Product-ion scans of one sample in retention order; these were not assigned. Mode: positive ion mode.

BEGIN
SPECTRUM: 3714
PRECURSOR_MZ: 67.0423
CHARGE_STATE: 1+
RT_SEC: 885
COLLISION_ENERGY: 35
52.561,"999"; 50.655,"996"; 61.449,"989"; 58.702,"987"
END

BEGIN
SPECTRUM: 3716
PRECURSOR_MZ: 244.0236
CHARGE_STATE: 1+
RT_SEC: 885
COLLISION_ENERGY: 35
197.992,"999"; 179.981,"421"; 100.025,"342"; 221.008,"178"; 118.035,"138";
202.997,"130"; 82.014,"117"
END

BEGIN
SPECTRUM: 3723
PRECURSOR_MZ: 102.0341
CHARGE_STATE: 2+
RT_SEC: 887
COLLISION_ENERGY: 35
79.018,"999"; 60.958,"986"; 88.024,"896"; 56.966,"832"; 74.097,"441";
74.061,"362"; 67.511,"322"; 90.526,"208"; 76.516,"192"; 58.066,"171";
97.008,"148"; 99.532,"121"; 72.081,"81"; 70.013,"72"; 69.003,"70";
68.981,"68"; 189.292,"67"; 111.354,"65"
END

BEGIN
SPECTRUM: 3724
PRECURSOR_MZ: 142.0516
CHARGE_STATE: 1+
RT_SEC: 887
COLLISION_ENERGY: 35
136.997,"999"; 100.087,"664"; 84.061,"627"; 93.951,"589"
END

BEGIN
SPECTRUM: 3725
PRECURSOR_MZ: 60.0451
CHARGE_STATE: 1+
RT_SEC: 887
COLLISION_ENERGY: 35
60.064,"999"; 60.045,"990"; 60.058,"338"
END

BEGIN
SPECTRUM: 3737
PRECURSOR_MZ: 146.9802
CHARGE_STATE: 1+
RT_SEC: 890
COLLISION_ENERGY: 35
123.965,"999"; 64.928,"154"; 146.980,"85"; 66.066,"38"
END

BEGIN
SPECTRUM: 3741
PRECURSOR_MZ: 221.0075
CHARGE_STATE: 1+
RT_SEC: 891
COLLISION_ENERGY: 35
197.992,"999"; 179.981,"466"; 118.035,"440"; 100.025,"384"; 216.002,"369";
136.046,"285"; 192.949,"166"; 174.939,"101"; 221.008,"91"; 202.997,"86";
82.014,"65"; 215.965,"45"; 162.100,"33"; 197.955,"32"; 56.966,"32"
END

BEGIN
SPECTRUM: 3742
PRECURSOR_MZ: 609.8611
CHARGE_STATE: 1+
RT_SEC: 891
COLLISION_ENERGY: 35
311.939,"999"; 218.117,"703"; 390.910,"535"; 218.105,"515"; 293.929,"477";
355.071,"437"; 391.895,"376"; 373.886,"331"; 545.644,"325"; 471.852,"319";
91.058,"319"; 288.022,"317"; 418.995,"298"; 489.864,"275"; 204.049,"265";
228.187,"265"; 374.058,"250"
END

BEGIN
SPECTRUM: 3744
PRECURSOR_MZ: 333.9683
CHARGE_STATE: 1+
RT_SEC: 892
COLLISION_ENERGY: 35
288.057,"999"; 306.068,"609"; 269.925,"244"; 270.045,"141"; 226.967,"129";
311.075,"100"; 130.052,"93"; 57.992,"90"
END

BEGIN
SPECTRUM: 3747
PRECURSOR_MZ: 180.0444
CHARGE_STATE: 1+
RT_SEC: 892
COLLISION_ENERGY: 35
100.025,"999"; 118.035,"782"; 134.013,"658"; 56.966,"335"; 116.002,"315";
152.023,"145"; 97.992,"138"; 174.976,"113"; 82.014,"93"; 141.051,"75";
123.041,"72"; 157.028,"71"; 174.939,"67"; 136.046,"55"; 134.999,"42";
57.071,"40"
END

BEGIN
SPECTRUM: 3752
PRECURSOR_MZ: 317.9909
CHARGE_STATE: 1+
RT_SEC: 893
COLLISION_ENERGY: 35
313.106,"999"; 290.090,"660"; 295.096,"656"; 248.044,"445"; 254.033,"187";
272.043,"176"; 218.924,"175"; 288.076,"172"; 270.065,"168"; 272.080,"150";
230.033,"137"; 197.992,"93"; 286.058,"90"; 268.049,"74"; 219.017,"71";
179.981,"63"; 289.923,"53"; 232.245,"46"
END

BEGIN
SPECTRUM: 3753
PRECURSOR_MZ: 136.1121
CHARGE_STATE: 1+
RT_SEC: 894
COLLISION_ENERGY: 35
136.112,"999"; 121.089,"21"
END

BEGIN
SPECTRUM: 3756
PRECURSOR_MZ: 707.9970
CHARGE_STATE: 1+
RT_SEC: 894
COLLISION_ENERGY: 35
133.028,"999"; 248.022,"863"; 363.015,"338"; 230.995,"313"; 531.839,"52";
478.011,"49"; 514.816,"47"; 532.828,"45"; 385.738,"43"; 512.495,"41";
593.004,"41"; 345.988,"40"; 701.157,"40"; 212.062,"39"; 185.153,"37";
51.051,"35"; 158.964,"34"
END

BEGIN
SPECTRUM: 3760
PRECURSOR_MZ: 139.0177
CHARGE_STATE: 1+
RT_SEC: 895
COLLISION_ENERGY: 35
56.966,"999"; 134.013,"277"; 97.992,"216"; 116.002,"200"; 105.947,"99";
122.955,"95"; 64.994,"92"
END

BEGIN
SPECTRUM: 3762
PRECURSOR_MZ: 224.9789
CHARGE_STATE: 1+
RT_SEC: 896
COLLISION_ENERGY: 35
201.963,"999"; 219.974,"605"; 176.025,"372"; 196.958,"342"; 178.947,"333";
153.009,"271"; 158.015,"235"; 134.999,"221"; 96.081,"210"; 224.979,"143";
208.181,"141"; 179.006,"69"; 181.030,"49"; 199.042,"40"; 139.123,"37";
122.012,"34"; 183.953,"31"; 136.000,"30"
END

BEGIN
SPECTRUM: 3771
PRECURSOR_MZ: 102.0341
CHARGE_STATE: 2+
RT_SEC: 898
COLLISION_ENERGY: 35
60.958,"999"; 79.018,"773"; 56.966,"747"; 88.024,"434"; 74.061,"328";
74.097,"296"; 67.511,"238"; 76.516,"218"; 97.008,"209"; 90.526,"152";
70.013,"115"; 58.066,"97"; 72.081,"96"; 99.531,"73"; 59.061,"68";
183.111,"63"; 66.211,"56"; 66.241,"55"
END

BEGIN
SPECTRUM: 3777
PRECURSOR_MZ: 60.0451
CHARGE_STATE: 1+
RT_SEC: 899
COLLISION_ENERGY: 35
60.045,"999"; 60.064,"981"; 60.058,"332"
END

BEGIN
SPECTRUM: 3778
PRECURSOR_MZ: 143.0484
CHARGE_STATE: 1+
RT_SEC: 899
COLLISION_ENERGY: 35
137.999,"999"; 120.024,"559"; 136.046,"455"; 118.035,"426"; 119.988,"405";
117.051,"289"; 60.951,"271"; 138.004,"236"; 75.001,"232"; 128.133,"227";
115.898,"226"; 111.855,"214"; 68.882,"205"; 102.022,"202"; 68.914,"199";
56.949,"196"
END

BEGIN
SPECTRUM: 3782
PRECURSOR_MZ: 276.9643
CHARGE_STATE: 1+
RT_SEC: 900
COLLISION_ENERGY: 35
235.189,"999"; 197.992,"508"; 179.981,"216"; 197.008,"190"; 216.947,"183";
178.998,"144"; 57.071,"109"; 234.185,"105"; 230.933,"95"; 100.025,"91";
162.100,"90"; 218.162,"76"; 173.992,"69"; 234.195,"66"; 253.949,"57";
260.173,"55"; 58.074,"51"; 161.096,"49"
END

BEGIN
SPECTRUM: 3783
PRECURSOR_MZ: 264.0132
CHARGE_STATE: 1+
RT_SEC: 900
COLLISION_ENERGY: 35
217.753,"999"; 217.962,"691"; 120.014,"604"; 218.000,"590"; 179.982,"498";
194.946,"481"; 197.992,"437"; 199.952,"436"; 236.024,"403"; 72.003,"371";
178.997,"366"; 199.989,"347"; 96.063,"320"; 203.868,"307"; 143.030,"302";
176.936,"300"; 157.882,"288"; 148.112,"279"
END

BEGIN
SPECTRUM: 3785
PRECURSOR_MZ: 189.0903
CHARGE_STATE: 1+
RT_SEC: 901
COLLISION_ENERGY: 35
95.926,"999"; 141.013,"960"; 81.994,"857"; 81.078,"795"
END

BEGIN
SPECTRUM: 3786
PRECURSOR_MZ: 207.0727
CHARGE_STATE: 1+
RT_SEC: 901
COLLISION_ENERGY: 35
201.985,"999"; 102.022,"914"; 143.030,"673"; 120.033,"537"; 183.974,"501";
161.041,"343"; 100.025,"290"; 118.035,"245"; 166.046,"187"; 202.024,"163";
117.125,"109"; 124.943,"95"
END

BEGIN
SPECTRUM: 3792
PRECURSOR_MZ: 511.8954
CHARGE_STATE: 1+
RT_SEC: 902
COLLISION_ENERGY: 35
329.901,"999"; 311.939,"482"; 335.940,"449"; 327.997,"385"; 370.008,"344";
63.038,"325"; 334.851,"310"; 158.191,"306"; 244.241,"295"; 96.063,"294";
68.041,"282"; 83.095,"265"
END

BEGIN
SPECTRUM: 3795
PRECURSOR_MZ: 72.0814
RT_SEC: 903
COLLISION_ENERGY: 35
72.081,"999"; 55.055,"148"; 57.058,"55"
END

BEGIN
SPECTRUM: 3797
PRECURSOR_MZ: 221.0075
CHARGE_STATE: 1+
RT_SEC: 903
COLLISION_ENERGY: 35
197.992,"999"; 179.981,"429"; 118.035,"399"; 100.025,"354"; 216.002,"280";
136.046,"215"; 192.949,"215"; 221.008,"148"; 202.997,"126"; 174.939,"88";
162.100,"69"; 82.014,"61"; 215.965,"53"; 56.966,"40"; 197.955,"31"
END

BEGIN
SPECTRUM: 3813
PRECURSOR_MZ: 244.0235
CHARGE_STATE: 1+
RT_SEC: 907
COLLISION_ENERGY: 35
197.992,"999"; 179.981,"407"; 100.025,"367"; 118.035,"195"; 221.008,"187";
202.997,"153"; 238.972,"82"; 215.957,"82"; 233.967,"80"; 82.014,"68"
END

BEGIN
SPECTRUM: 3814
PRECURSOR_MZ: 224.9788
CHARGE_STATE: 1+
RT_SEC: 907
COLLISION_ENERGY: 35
201.963,"999"; 176.025,"704"; 219.974,"570"; 158.015,"477"; 153.009,"452";
134.999,"440"; 196.958,"424"; 178.947,"335"; 96.081,"189"; 224.979,"129";
208.181,"104"; 179.006,"94"; 199.041,"76"; 181.031,"73"; 202.021,"53";
70.066,"37"; 139.123,"34"; 116.989,"32"
END

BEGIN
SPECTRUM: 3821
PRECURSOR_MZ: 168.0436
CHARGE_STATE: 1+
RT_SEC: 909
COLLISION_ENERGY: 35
145.028,"999"; 102.022,"800"; 120.033,"727"; 163.038,"353"; 122.012,"293";
140.022,"166"; 168.044,"110"; 163.020,"77"; 125.038,"73"; 84.012,"69";
143.048,"46"; 104.002,"37"; 140.004,"34"
END

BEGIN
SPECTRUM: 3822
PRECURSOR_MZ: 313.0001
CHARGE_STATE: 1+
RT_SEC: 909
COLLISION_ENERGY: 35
91.055,"999"; 176.025,"549"; 149.023,"446"; 158.015,"445"; 134.999,"253";
199.041,"199"; 153.010,"187"; 193.134,"139"; 131.118,"130"; 289.912,"120";
202.784,"119"; 115.082,"118"; 61.091,"108"; 55.073,"104"
END

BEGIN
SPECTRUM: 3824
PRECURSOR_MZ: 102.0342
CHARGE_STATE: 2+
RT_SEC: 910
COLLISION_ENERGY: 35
60.958,"999"; 79.018,"538"; 88.024,"436"; 56.966,"398"; 74.061,"246";
74.097,"222"; 97.008,"177"; 67.511,"140"; 76.516,"124"; 58.066,"77";
70.013,"68"; 120.033,"67"; 90.526,"65"; 59.061,"54"; 99.532,"46";
66.619,"41"; 103.875,"36"; 58.257,"35"
END

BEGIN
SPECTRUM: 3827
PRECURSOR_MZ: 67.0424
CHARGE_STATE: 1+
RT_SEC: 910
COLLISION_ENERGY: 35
67.042,"999"; 60.846,"547"; 58.711,"496"; 63.121,"489"
END

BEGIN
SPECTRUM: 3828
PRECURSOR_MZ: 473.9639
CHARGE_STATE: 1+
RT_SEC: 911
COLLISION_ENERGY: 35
295.962,"999"; 57.003,"739"; 51.039,"676"; 79.035,"666"; 260.860,"650"
END

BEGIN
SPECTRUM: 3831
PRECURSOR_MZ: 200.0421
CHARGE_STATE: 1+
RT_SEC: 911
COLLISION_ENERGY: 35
194.925,"999"; 177.026,"987"; 154.010,"491"; 136.000,"428"; 150.977,"422";
159.016,"411"; 194.987,"267"; 152.974,"184"; 75.084,"154"; 134.999,"138";
74.097,"134"; 75.101,"128"; 153.976,"122"; 71.894,"112"; 67.015,"111";
68.970,"105"
END

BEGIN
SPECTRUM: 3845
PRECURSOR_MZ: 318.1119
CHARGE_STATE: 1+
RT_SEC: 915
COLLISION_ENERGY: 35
313.106,"999"; 295.096,"780"; 290.090,"769"; 248.044,"540"; 254.033,"283";
289.924,"234"; 272.080,"228"; 270.064,"186"; 230.033,"183"; 272.044,"172";
288.075,"163"; 294.928,"145"; 318.112,"137"; 268.049,"110"; 219.017,"97";
312.902,"81"; 201.007,"80"; 286.059,"67"
END

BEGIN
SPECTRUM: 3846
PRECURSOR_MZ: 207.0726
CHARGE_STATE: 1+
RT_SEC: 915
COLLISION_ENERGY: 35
143.030,"999"; 202.023,"470"; 161.041,"466"; 100.025,"337"; 120.033,"330";
201.985,"302"; 104.056,"284"; 198.971,"250"; 118.035,"246"; 184.012,"239";
102.022,"190"; 122.066,"189"; 165.979,"172"; 121.878,"149"; 62.899,"146";
56.901,"141"; 83.066,"135"; 203.927,"134"
END

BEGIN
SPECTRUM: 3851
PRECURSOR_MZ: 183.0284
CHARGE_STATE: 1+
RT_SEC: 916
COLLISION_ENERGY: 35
155.007,"999"; 136.996,"798"; 178.023,"497"; 160.012,"303"; 110.072,"50";
154.010,"48"; 136.000,"45"; 153.009,"36"; 166.134,"32"; 134.999,"32";
183.028,"31"; 118.986,"30"
END

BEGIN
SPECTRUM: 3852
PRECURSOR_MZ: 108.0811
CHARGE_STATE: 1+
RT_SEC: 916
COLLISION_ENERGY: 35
108.081,"999"; 61.485,"20"; 65.211,"18"
END

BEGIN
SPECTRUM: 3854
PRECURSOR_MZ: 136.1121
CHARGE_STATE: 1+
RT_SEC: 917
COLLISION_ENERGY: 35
136.112,"999"; 121.089,"20"
END

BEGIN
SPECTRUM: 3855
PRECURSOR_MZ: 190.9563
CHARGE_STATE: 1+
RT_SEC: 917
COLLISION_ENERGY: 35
190.956,"999"; 117.074,"129"; 59.083,"85"; 58.939,"81"
END

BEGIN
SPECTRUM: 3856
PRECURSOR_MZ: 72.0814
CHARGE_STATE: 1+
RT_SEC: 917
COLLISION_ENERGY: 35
72.081,"999"; 55.055,"138"; 57.058,"45"; 53.039,"5"
END

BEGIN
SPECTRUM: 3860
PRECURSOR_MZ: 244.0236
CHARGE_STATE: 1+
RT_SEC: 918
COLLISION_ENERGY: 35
197.992,"999"; 179.981,"435"; 100.025,"388"; 118.035,"278"; 221.008,"200";
202.997,"198"; 238.972,"190"; 215.956,"173"; 233.967,"171"; 238.935,"107";
214.956,"48"; 218.767,"43"; 82.014,"35"; 226.180,"30"
END

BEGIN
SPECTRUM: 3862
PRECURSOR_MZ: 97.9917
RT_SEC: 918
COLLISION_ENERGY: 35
56.966,"999"
END

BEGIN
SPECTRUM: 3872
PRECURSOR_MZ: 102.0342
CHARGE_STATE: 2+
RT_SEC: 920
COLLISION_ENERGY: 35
60.958,"999"; 79.018,"506"; 56.966,"445"; 88.024,"383"; 67.511,"219";
74.097,"207"; 74.061,"196"; 97.008,"163"; 58.066,"100"; 90.526,"82";
76.516,"75"; 78.969,"66"; 99.532,"64"; 70.013,"60"; 59.061,"55";
120.033,"51"; 84.081,"49"; 75.646,"45"
END

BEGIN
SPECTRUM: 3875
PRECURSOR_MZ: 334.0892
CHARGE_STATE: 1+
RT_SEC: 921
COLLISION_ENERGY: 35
288.057,"999"; 306.068,"617"; 328.904,"385"; 286.042,"131"; 311.075,"111";
329.085,"71"; 184.078,"57"; 305.902,"56"; 216.984,"55"; 304.054,"53";
104.947,"51"; 294.261,"51"; 127.046,"46"; 179.976,"46"; 69.017,"43";
69.095,"39"
END

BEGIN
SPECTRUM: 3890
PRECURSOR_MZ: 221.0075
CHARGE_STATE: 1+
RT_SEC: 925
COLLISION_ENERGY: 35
197.992,"999"; 194.940,"812"; 215.093,"404"; 174.992,"385"; 179.981,"380";
118.035,"368"; 100.025,"365"; 162.100,"247"; 156.981,"236"; 216.003,"224";
192.949,"204"; 212.951,"189"; 192.989,"165"; 215.080,"163"; 136.045,"138";
161.096,"131"; 221.008,"127"; 174.939,"92"
END

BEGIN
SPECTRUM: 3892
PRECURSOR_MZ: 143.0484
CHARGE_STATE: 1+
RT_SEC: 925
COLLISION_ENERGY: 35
137.998,"999"; 120.024,"481"; 118.035,"476"; 100.113,"449"; 136.046,"426";
102.022,"345"; 119.988,"344"; 60.958,"246"; 127.170,"200"; 69.071,"200"
END

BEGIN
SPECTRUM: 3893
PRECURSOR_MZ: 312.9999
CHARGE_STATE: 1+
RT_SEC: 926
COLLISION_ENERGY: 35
91.055,"999"; 176.025,"599"; 220.027,"441"; 158.015,"440"; 149.023,"362";
153.010,"347"; 286.907,"264"; 134.999,"258"; 181.031,"221"; 307.938,"194";
193.134,"191"; 196.985,"181"; 304.917,"175"; 199.042,"149"; 127.049,"145";
109.088,"122"; 128.993,"118"; 120.854,"112"
END

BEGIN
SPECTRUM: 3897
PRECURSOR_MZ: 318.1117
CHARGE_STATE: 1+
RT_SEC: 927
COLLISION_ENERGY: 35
313.107,"999"; 295.096,"810"; 290.090,"720"; 248.044,"450"; 254.033,"295";
270.064,"222"; 289.924,"216"; 288.075,"202"; 272.080,"174"; 230.033,"165";
272.043,"163"; 318.112,"162"; 219.017,"116"; 294.928,"109"; 268.049,"91";
201.007,"85"; 312.903,"63"; 307.935,"62"
END

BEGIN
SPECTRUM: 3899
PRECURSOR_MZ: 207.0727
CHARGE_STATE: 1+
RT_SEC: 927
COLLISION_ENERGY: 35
143.030,"999"; 202.023,"385"; 161.041,"266"; 198.971,"265"; 100.025,"245";
201.984,"217"; 183.974,"191"; 179.005,"181"; 53.943,"171"; 126.121,"163"
END

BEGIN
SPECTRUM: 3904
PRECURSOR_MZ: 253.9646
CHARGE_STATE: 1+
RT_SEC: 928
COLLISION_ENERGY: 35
230.949,"999"; 212.938,"740"; 248.947,"411"; 253.965,"107"; 71.989,"53";
86.004,"52"; 218.119,"48"; 203.838,"48"; 86.013,"45"
END

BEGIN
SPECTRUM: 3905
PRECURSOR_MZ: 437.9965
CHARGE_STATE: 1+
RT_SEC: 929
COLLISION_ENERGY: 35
214.271,"999"; 274.960,"343"; 427.872,"145"; 159.066,"116"; 379.914,"106";
136.855,"104"; 409.862,"102"; 126.087,"100"; 130.124,"83"
END

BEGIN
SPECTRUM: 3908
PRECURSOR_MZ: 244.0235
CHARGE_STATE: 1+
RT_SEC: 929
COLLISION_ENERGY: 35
197.992,"999"; 179.981,"400"; 100.025,"363"; 118.035,"271"; 238.973,"209";
221.008,"202"; 215.956,"190"; 233.967,"171"; 202.997,"129"; 238.935,"124";
214.956,"54"; 82.014,"50"; 226.180,"37"; 232.967,"33"
END

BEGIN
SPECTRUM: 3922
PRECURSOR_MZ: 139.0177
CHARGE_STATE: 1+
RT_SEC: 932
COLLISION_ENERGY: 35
56.966,"999"; 97.992,"268"; 116.002,"208"; 134.013,"164"; 88.864,"106";
61.923,"96"; 58.969,"93"; 69.067,"87"
END

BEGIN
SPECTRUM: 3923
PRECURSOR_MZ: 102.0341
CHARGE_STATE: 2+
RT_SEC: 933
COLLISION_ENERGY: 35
60.958,"999"; 79.018,"532"; 56.966,"429"; 88.024,"287"; 74.097,"207";
74.061,"184"; 97.008,"150"; 67.511,"118"; 76.516,"106"; 70.013,"85";
58.066,"84"; 99.532,"81"; 90.526,"61"; 59.061,"46"; 72.081,"44";
72.085,"41"; 120.024,"40"; 79.520,"39"
END

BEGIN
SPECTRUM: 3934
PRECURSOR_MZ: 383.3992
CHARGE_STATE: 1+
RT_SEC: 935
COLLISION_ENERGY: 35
220.859,"999"; 266.957,"961"; 193.134,"720"; 308.935,"673"; 290.924,"666";
220.847,"661"; 310.906,"576"; 71.933,"447"; 81.998,"393"
END

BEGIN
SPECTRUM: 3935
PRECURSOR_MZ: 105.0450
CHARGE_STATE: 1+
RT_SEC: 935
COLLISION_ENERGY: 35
92.037,"999"
END

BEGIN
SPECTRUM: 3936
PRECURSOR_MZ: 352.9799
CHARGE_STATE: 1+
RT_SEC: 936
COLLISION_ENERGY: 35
192.989,"999"; 216.006,"879"; 211.000,"803"; 234.016,"717"; 239.021,"390";
193.134,"254"; 104.861,"213"; 205.138,"207"; 105.954,"200"; 70.941,"183"
END

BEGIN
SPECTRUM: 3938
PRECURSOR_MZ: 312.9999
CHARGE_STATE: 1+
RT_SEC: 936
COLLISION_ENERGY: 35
91.055,"999"; 176.025,"614"; 158.015,"428"; 149.024,"310"; 286.906,"272";
134.999,"244"; 304.917,"213"; 289.926,"186"; 153.009,"176"; 181.030,"150";
193.133,"147"; 289.942,"135"; 72.035,"111"; 204.187,"108"; 119.022,"104";
180.167,"95"; 213.785,"94"; 51.933,"93"
END

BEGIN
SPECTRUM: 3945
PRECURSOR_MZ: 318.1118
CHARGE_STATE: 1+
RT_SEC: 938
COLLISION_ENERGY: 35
313.106,"999"; 295.096,"833"; 290.090,"816"; 248.044,"442"; 254.033,"231";
272.080,"205"; 270.064,"197"; 318.112,"168"; 230.033,"161"; 288.075,"160";
272.043,"146"; 289.924,"145"; 294.927,"114"; 219.017,"105"; 268.049,"86";
146.066,"58"; 201.007,"56"; 286.059,"45"
END

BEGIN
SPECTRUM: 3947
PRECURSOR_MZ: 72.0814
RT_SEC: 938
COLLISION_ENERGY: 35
72.081,"999"; 55.055,"147"; 57.058,"44"; 56.050,"6"
END

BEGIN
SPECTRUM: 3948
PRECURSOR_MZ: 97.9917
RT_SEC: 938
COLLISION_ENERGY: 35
56.966,"999"
END

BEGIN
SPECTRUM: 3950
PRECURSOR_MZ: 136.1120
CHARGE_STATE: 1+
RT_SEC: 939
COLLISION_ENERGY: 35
136.112,"999"; 121.089,"18"
END

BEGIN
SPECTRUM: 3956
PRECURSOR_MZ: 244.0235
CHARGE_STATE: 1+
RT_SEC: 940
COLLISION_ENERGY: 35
197.992,"999"; 179.981,"384"; 100.025,"323"; 221.008,"259"; 118.035,"248";
233.967,"231"; 238.972,"224"; 202.997,"189"; 215.956,"186"; 238.935,"93";
214.956,"52"; 232.966,"46"; 82.014,"42"; 226.180,"37"
END

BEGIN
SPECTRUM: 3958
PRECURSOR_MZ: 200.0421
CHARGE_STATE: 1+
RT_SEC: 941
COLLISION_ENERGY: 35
177.026,"999"; 154.010,"711"; 194.987,"671"; 136.000,"615"; 159.015,"568";
194.925,"431"; 150.976,"399"; 152.974,"287"; 132.966,"200"; 176.951,"192";
71.991,"136"; 134.012,"117"; 168.987,"117"; 74.977,"105"; 64.027,"98"
END

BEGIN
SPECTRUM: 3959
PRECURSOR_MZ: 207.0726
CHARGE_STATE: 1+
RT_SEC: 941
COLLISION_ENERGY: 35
143.030,"999"; 202.023,"347"; 100.025,"293"; 161.041,"246"; 118.035,"229";
198.971,"210"; 104.056,"182"; 124.946,"174"; 166.046,"155"; 151.057,"141";
161.799,"138"
END

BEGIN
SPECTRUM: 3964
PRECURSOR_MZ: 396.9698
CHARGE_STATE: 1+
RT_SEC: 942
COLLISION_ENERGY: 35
217.179,"999"; 326.886,"350"; 192.990,"331"; 216.005,"267"; 69.001,"194";
223.052,"186"; 72.013,"172"; 247.929,"156"; 82.072,"155"; 228.215,"145";
68.968,"141"; 50.027,"139"
END

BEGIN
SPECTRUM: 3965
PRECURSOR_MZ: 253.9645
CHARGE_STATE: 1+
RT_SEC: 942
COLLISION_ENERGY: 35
230.949,"999"; 212.938,"862"; 214.245,"587"; 248.947,"470"; 253.964,"123";
95.086,"44"; 61.930,"43"; 155.906,"41"
END

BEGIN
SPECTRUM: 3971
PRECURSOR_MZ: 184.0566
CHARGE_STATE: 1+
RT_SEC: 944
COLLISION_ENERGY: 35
137.997,"999"; 156.008,"973"; 179.024,"422"; 161.013,"383"; 161.041,"380";
155.007,"376"; 117.051,"288"; 136.997,"269"; 135.062,"213"; 136.045,"200";
119.988,"198"; 118.035,"193"; 179.051,"150"; 178.023,"129"; 143.030,"107";
100.025,"75"; 154.010,"71"; 160.013,"65"
END

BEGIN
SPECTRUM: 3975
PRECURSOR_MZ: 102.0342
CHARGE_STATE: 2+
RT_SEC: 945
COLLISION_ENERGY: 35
60.958,"999"; 79.018,"503"; 56.966,"371"; 88.024,"320"; 74.097,"243";
74.061,"187"; 97.008,"169"; 67.510,"150"; 76.516,"102"; 90.526,"100";
58.066,"87"; 120.033,"58"; 70.013,"56"; 120.024,"55"; 66.093,"55";
59.061,"54"; 58.505,"39"; 67.784,"37"
END

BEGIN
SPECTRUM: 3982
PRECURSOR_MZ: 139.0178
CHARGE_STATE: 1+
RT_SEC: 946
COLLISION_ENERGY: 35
56.966,"999"; 134.012,"146"; 116.002,"115"; 97.992,"111"; 52.946,"96";
53.908,"83"; 77.945,"80"; 59.009,"70"
END

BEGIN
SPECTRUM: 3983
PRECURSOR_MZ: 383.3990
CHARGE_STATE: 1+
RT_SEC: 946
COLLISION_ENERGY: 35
266.957,"999"; 290.923,"611"; 267.958,"591"; 301.978,"526"; 248.946,"447";
308.935,"416"; 296.349,"369"; 282.935,"331"; 203.948,"328"; 344.019,"310";
106.906,"309"; 55.018,"290"; 62.057,"290"; 120.142,"288"; 233.961,"277";
67.072,"259"; 52.949,"259"
END

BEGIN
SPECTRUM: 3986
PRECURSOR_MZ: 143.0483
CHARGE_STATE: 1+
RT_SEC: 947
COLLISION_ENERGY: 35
137.998,"999"; 120.024,"775"; 136.046,"424"; 95.050,"273"; 60.958,"244";
118.035,"240"; 100.112,"239"; 102.022,"218"; 119.988,"215"; 107.047,"159";
84.058,"151"
END

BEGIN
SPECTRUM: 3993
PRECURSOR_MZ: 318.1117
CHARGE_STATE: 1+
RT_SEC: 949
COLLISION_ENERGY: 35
313.106,"999"; 290.090,"800"; 295.096,"753"; 248.044,"521"; 254.033,"233";
288.075,"211"; 272.080,"184"; 270.064,"170"; 230.033,"161"; 318.112,"152";
272.044,"145"; 289.924,"115"; 268.048,"103"; 219.017,"91"; 201.007,"78";
286.059,"64"; 294.928,"63"; 293.081,"52"
END

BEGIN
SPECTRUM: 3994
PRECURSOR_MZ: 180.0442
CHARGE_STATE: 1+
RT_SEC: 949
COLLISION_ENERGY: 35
153.009,"999"; 134.999,"855"; 176.025,"493"; 158.015,"328"; 116.989,"50"
END

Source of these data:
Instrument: Q Exactive
This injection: run type: blank; method: HILIC positive mode DDA
Title: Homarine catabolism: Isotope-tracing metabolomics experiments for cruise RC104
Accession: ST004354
